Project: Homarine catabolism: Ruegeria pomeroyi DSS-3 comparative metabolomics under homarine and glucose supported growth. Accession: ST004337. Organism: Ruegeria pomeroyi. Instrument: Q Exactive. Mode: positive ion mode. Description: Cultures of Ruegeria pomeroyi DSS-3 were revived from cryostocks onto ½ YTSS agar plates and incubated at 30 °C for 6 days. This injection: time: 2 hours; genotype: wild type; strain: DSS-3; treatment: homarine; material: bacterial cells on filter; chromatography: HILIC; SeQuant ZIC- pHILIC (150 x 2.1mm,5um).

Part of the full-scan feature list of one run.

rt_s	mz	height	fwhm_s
1447	171.1016	3.0e4	38
1447	169.0861	2.9e4	25
1447	144.1020	2.4e4	18
1447	222.9527	2.3e4	68
1447	89.0603	1.8e4	11
1448	100.0874	1.1e5	17
1448	167.1068	3.4e4	60
1448	77.0394	3.1e4	38
1448	283.9541	2.7e4	10
1448	88.0399	2.5e4	30
1448	104.9082	2.5e4	16
1448	123.0668	2.1e4	8
1448	187.9781	1.9e4	7
1449	284.9881	5.1e4	100
1449	112.0621	3.4e4	25
1449	108.0579	2.5e4	38
1449	112.0560	2.5e4	9
1449	150.0664	1.8e4	13
1450	181.0478	7.0e4	115
1450	225.0207	6.3e4	131
1450	238.0350	5.1e4	16
1450	97.0650	3.6e4	5
1450	176.0256	3.1e4	31
1450	165.0637	2.8e4	39
1450	314.0015	2.8e4	20
1450	403.9377	2.7e4	68
1450	120.0559	2.5e4	41
1450	183.0739	2.5e4	8
1450	137.9807	2.3e4	44
1450	108.0448	2.3e4	24
1450	161.0822	2.3e4	9
1450	129.0912	2.2e4	20
1450	185.1537	2.2e4	6
1450	135.0666	2.1e4	12
1450	204.1237	2.0e4	10
1450	159.0764	1.8e4	10
1451	200.0424	3.2e4	79
1451	234.1337	2.2e4	41
1451	178.1227	2.1e4	8
1451	136.9464	1.8e4	17
1452	146.0813	3.0e4	14
1452	60.0816	2.1e4	8
1452	152.1282	1.8e4	9
1452	188.1282	1.8e4	63
1453	158.0150	5.4e4	43
1453	115.0758	2.4e4	27
1454	101.0256	7.8e4	69
1454	140.9973	4.9e4	46
1454	90.5264	4.8e4	29
1454	184.0374	3.9e4	13
1454	84.0120	3.5e4	91
1454	240.1426	2.9e4	11
1454	142.0040	2.6e4	20
1454	331.0110	2.6e4	57
1454	199.1694	2.3e4	40
1454	198.1854	2.1e4	6
1455	130.0976	1.6e5	10
1455	173.9925	7.8e4	84
1455	215.0191	3.5e4	23
1455	252.1444	2.9e4	26
1455	179.9969	2.9e4	42
1455	152.0360	2.8e4	34
1455	144.1020	2.7e4	7
1455	126.0552	2.2e4	13
1455	86.0845	1.7e5	21
1455	160.0229	2.8e4	36
1455	229.1436	2.8e4	52
1455	107.0859	2.7e4	6
1455	199.0536	2.4e4	9
1455	143.1009	2.2e4	11
1455	193.1086	2.0e4	13
1457	198.0086	3.8e4	28
1458	91.0548	3.2e4	8
1458	392.2876	2.9e4	52
1458	137.0823	1.9e5	28
1458	157.9795	4.1e4	32
1458	140.1183	3.4e4	20
1458	127.0753	3.0e4	6
1458	102.0135	2.7e4	8
1458	86.0735	2.6e4	8
1458	143.0449	2.5e4	10
1458	171.1380	2.3e4	11
1458	70.0407	2.3e4	18
1458	252.0458	1.8e4	11
1459	83.0153	3.7e4	29
1459	154.0612	2.9e4	31
1459	104.0496	2.3e4	14
1459	150.0664	2.2e4	6
1459	198.1490	1.7e4	8
1460	185.0235	4.6e4	69
1460	168.0438	2.7e4	14
1460	197.1034	2.4e4	24
1460	187.0565	2.3e4	8
1460	239.9848	2.2e4	9
1460	123.9050	2.1e4	7
1461	200.0881	1.3e5	65
1461	167.0129	1.1e5	131
1461	183.0779	1.1e5	29
1461	253.9651	5.2e4	20
1461	100.0591	3.6e4	9
1461	173.0009	3.3e4	27
1461	174.1126	3.0e4	53
1461	267.9764	2.9e4	24
1461	211.9521	2.5e4	8
1461	61.0292	2.0e4	10
1461	162.0875	1.8e4	14
1462	111.0395	8.1e4	53
1462	153.0329	4.2e4	38
1462	188.1281	2.6e4	7
1462	78.9563	2.5e4	15
1462	131.9745	2.1e4	7
1462	113.0349	2.0e4	8
1463	102.0224	8.5e4	70
1463	165.0510	3.8e4	45
1463	259.0085	3.7e4	123
1463	159.0765	2.4e4	11
1464	130.9330	5.5e4	68
1464	132.9660	4.8e4	26
1464	127.0755	3.7e4	35
1464	304.2483	2.7e4	57
1464	158.1541	2.7e4	37
1464	187.9782	2.6e4	11
1464	222.9528	2.2e4	14
1464	104.9082	2.1e4	13
1465	113.0601	3.8e4	20
1465	247.9833	3.6e4	83
1465	185.1274	2.8e4	13
1466	169.0459	9.8e4	91
1466	143.9969	4.8e4	47
1466	89.0796	2.9e4	18
1466	344.9554	2.6e4	13
1466	463.1470	1.9e4	11
1467	112.0560	3.8e4	15
1467	122.5474	3.0e4	36
1467	172.0968	2.7e4	7
1467	146.0812	2.5e4	16
1467	137.0711	2.4e4	38
1467	89.0351	2.0e4	6
1468	137.9839	1.3e5	15
1468	185.1034	2.7e4	19
1468	223.9544	2.1e4	13
1469	216.0952	5.9e4	30
1469	61.0513	3.8e4	21
1469	256.1656	2.1e4	8
1470	82.0270	3.8e4	43
1470	144.0656	2.8e4	24
1470	150.0663	2.4e4	11
1470	128.1072	2.2e4	10
1470	171.1380	2.1e4	6
1470	129.0912	2.1e4	14
1470	60.0538	2.0e4	9
1471	212.9384	3.7e4	12
1471	136.0456	3.3e4	16
1471	61.0505	3.1e4	32
1471	150.0268	2.7e4	12
1471	139.1119	2.7e4	9
1471	125.1075	2.5e4	11
1471	91.0545	2.4e4	8
1472	120.0327	4.4e4	9
1472	99.5316	3.5e4	16
1472	244.9348	2.3e4	12
1472	113.0350	1.6e4	6
1473	155.9819	1.8e5	121
1473	102.0343	8.6e4	28
1473	220.9197	6.4e4	144
1473	216.0949	5.9e4	8
1473	159.0078	3.5e4	58
1473	200.0342	3.3e4	17
1473	148.0869	2.0e4	12
1474	137.9839	1.3e5	9
1474	195.0654	3.9e4	28
1474	177.0722	3.7e4	55
1474	176.0255	3.4e4	42
1474	184.0375	3.3e4	26
1474	165.0638	3.0e4	12
1474	283.9539	2.6e4	9
1474	132.1021	2.3e4	30
1475	70.0659	1.9e5	47
1475	116.0709	1.2e5	56
1475	179.0607	9.7e4	55
1475	239.9642	5.4e4	29
1475	95.0444	5.1e4	69
1475	260.9122	4.5e4	41
1475	152.0361	3.4e4	24
1475	203.9934	3.1e4	30
1475	140.0670	3.1e4	23
1475	226.7390	2.8e4	41
1475	211.9522	2.5e4	7
1475	234.0771	2.2e4	15
1476	126.0664	1.8e5	55
1476	120.9725	1.3e5	68
1476	217.1072	5.2e4	23
1476	240.9983	5.1e4	131
1476	120.0559	4.8e4	9
1476	107.0608	4.7e4	9
1476	161.9989	3.9e4	21
1476	75.0576	3.0e4	7
1476	155.0816	2.6e4	44
1476	162.0875	2.3e4	9
1477	91.5429	4.8e4	33
1477	222.0574	4.5e4	71
1477	188.1283	3.6e4	23
1477	91.0423	3.0e4	7
1477	138.0343	4.6e4	50
1477	119.0361	3.6e4	70
1477	157.0861	2.9e4	30
1477	234.1337	2.6e4	11
1477	197.9720	2.5e4	12
1477	100.0591	2.4e4	10
1477	226.1802	2.1e4	19
1477	116.0903	1.9e4	14
1478	136.9499	4.3e4	44
1478	174.0010	4.3e4	29
1478	168.1133	3.1e4	36
1478	198.1854	3.0e4	34
1479	140.1183	3.9e4	13
1479	226.7410	3.0e4	17
1479	318.1120	3.0e4	14
1479	120.0789	2.8e4	24
1479	172.1162	2.7e4	6
1479	240.1426	2.6e4	12
1479	142.0040	2.6e4	18
1479	158.0314	2.4e4	11
1479	145.9344	2.4e4	7
1479	74.0482	2.1e4	6
1480	125.9865	4.1e4	94
1480	61.0292	2.8e4	8
1481	120.0239	1.3e5	97
1481	161.0591	5.2e4	25
1482	142.0545	6.2e4	35
1482	143.0109	5.2e4	126
1482	94.5463	3.7e4	30
1482	161.0922	3.0e4	16
1482	126.0415	2.4e4	9
1482	134.0714	2.3e4	12
1482	174.1239	2.3e4	20
1483	279.1591	3.8e4	11
1483	61.0509	3.2e4	9
1483	174.1126	3.1e4	24
1483	344.9552	3.0e4	8
1483	195.0878	2.6e4	12
1484	96.9578	1.0e5	109
1484	100.0398	8.8e4	39
1484	127.0480	4.9e4	30
1484	241.1547	4.2e4	72
1484	123.0919	3.7e4	7
1484	98.0799	3.7e4	27
1484	171.1381	3.5e4	7
1484	125.0447	3.4e4	14
1484	215.0189	3.3e4	18
1484	108.0449	3.2e4	19
1484	86.0737	3.2e4	23
1484	136.0456	2.9e4	15
1484	115.0757	2.9e4	21
1484	244.9346	2.6e4	18
1484	78.9564	2.5e4	9
1484	185.1273	2.1e4	9
1485	160.0623	3.5e4	31
1485	277.0979	3.0e4	7
1486	184.0568	7.4e4	118
1486	183.0816	3.9e4	7
1486	135.1018	3.1e4	6
1486	200.0425	3.1e4	21
1486	150.0663	2.8e4	6
1487	134.0126	7.5e4	59
1487	139.0503	3.6e4	13
1487	117.0298	2.6e4	7
1487	244.1910	2.5e4	17
1488	137.9839	1.4e5	16
1488	184.0752	1.3e5	99
1488	140.0170	4.4e4	32
1488	128.0457	3.4e4	49
1488	160.0125	2.2e4	6
1488	101.1080	2.1e4	8
1488	137.0711	2.0e4	8
1488	168.0437	2.0e4	11
1489	60.0816	3.7e4	18
1489	183.1017	3.4e4	25
1489	154.0612	3.0e4	20
1489	300.9657	2.5e4	17
1489	91.0543	2.5e4	6
1489	198.1490	2.3e4	11
1489	199.0538	2.1e4	6
1489	91.0422	2.1e4	5
1489	120.0448	2.0e4	9
1489	128.0195	3.9e4	68
1489	109.1016	3.7e4	60
1489	199.1694	3.6e4	29
1489	83.0152	3.5e4	22
1489	97.0652	3.2e4	15
1489	144.0656	3.1e4	16
1489	129.0912	2.8e4	8
1489	99.0673	2.3e4	6
1489	225.2075	2.1e4	14
1490	175.0391	6.1e4	30
1490	104.0841	3.7e4	18
1490	247.9605	3.0e4	25
1490	202.0856	2.7e4	8
1490	113.0349	2.5e4	9
1490	149.0598	2.4e4	12
1490	187.0566	2.0e4	11
1490	123.9041	2.0e4	23
1491	143.0303	3.9e4	41
1491	229.0724	3.9e4	30
1491	187.9781	2.8e4	19
1491	89.0797	2.5e4	6
1491	157.9794	2.2e4	5
1491	138.0856	1.7e4	7
1491	199.9496	1.7e4	10
1492	252.0454	3.9e4	22
1492	158.1289	3.7e4	38
1492	176.1030	3.5e4	23
1492	167.0677	2.7e4	11
1492	283.9541	2.6e4	8
1493	144.9275	4.9e4	7
1493	99.5316	4.7e4	10
1493	173.0009	2.9e4	11
1493	108.0579	2.4e4	10
1493	123.8595	2.0e4	9
1494	124.0440	1.2e5	20
1494	162.9292	9.1e4	296
1494	171.9595	8.4e4	127
1494	179.0105	5.1e4	19
1494	112.0560	3.2e4	12
1494	94.5463	2.9e4	7
1494	146.0812	2.7e4	14
1494	252.1442	2.7e4	5
1494	123.0668	2.6e4	7
1494	102.0135	2.6e4	8
1495	98.9952	2.9e4	6
1495	240.1430	2.4e4	8
1495	137.9808	2.3e4	6
1496	194.0847	6.3e4	56
1496	259.1476	3.7e4	29
1496	157.1225	2.4e4	6
1496	136.9463	1.8e4	6
1497	154.9479	5.7e4	7
1497	172.9585	3.6e4	70
1497	101.9847	3.1e4	74
1497	212.9383	2.8e4	14
